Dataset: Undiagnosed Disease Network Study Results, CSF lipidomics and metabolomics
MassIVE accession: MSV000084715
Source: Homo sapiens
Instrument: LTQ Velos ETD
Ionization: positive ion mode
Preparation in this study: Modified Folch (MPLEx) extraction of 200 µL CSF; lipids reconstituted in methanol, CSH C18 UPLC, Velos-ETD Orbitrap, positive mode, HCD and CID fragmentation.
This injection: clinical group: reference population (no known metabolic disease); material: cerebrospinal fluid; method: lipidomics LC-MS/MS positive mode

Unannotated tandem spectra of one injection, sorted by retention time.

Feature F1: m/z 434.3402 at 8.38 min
m/e = 205.1862 206.1364 207.1248 208.1184 223.1480 224.1362 225.1333 374.4088 375.3617 401.4199 402.3367 403.3194 416.3687 417.3523
I = 9 22 18 6 38 95 71 13 22 8 55 100 37 34

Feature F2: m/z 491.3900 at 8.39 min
m/e = 280.1190 358.3439 431.4514 433.3293 435.2278 449.4486 455.2805 458.4677 463.6993 472.4756 473.4581 474.5079 475.1767 482.7833
I = 18 16 39 100 30 23 19 29 19 35 84 57 24 62

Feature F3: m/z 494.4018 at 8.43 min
m/e = 266.2122 267.1973 285.1993 309.2435 360.2497 409.2892 434.2294 435.2848 436.4891 439.1679 449.4989 462.3549 476.3012 477.3104
I = 14 73 15 15 19 16 37 100 23 15 19 27 47 39

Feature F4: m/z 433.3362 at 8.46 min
m/e = 162.1108 163.1171 164.1013 164.1215 191.1118 204.0998 205.1057 206.1108 207.1158 223.1385 224.1431 373.3141 374.3195 416.3343
I = 11 43 4 23 6 4 62 100 41 26 35 10 20 4

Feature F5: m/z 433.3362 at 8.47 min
m/e = 163.1661 205.0956 206.0982 207.1604 223.1184 224.1078 224.7538 373.3171 374.3008 400.4692 401.3164 402.2835 415.3024 416.3292
I = 3 12 24 9 78 100 3 12 23 3 46 95 18 22

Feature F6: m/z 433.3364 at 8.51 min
m/e = 134.0905 162.1109 163.0952 163.1172 164.1013 190.1060 191.1124 192.0961 204.0993 205.1057 206.1118 223.1385 372.3100 373.3159
I = 4 18 4 61 4 4 9 4 6 100 94 58 6 21

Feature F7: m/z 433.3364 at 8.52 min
m/e = 163.1207 204.1835 205.1210 206.0970 222.2510 223.1420 372.2787 373.3303 400.3462 401.3097 414.3155 415.3803
I = 2 2 14 13 3 100 5 16 21 67 9 17

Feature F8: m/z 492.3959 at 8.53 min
m/e = 316.0242 322.2834 431.9865 433.0422 434.2852 435.2272 446.1441 447.5045 454.4434 460.7273 474.4496 475.3607 476.9838 483.4300
I = 18 17 29 34 64 30 23 81 17 28 100 16 18 18

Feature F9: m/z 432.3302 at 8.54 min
m/e = 120.0521 133.0760 166.0772 204.1109 205.0832 222.0982 371.3147 372.2755 386.3684 399.2369 400.2888 413.3566 414.4037 415.2174
I = 14 6 65 9 15 100 3 19 20 11 73 7 44 11

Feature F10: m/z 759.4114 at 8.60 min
m/e = 133.0858 184.0736 241.0627 245.0941 283.2635 284.2672 301.1578 371.1976 401.2093 459.2124 645.3010 701.3591
I = 3 4 7 11 20 7 3 5 100 3 2 40

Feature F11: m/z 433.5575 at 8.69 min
m/e = 90.0549 114.0664 133.0833 133.1064
I = 3 5 100 3

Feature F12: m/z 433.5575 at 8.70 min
m/e = 114.0931 133.0925 223.1171 401.3234
I = 4 100 6 4
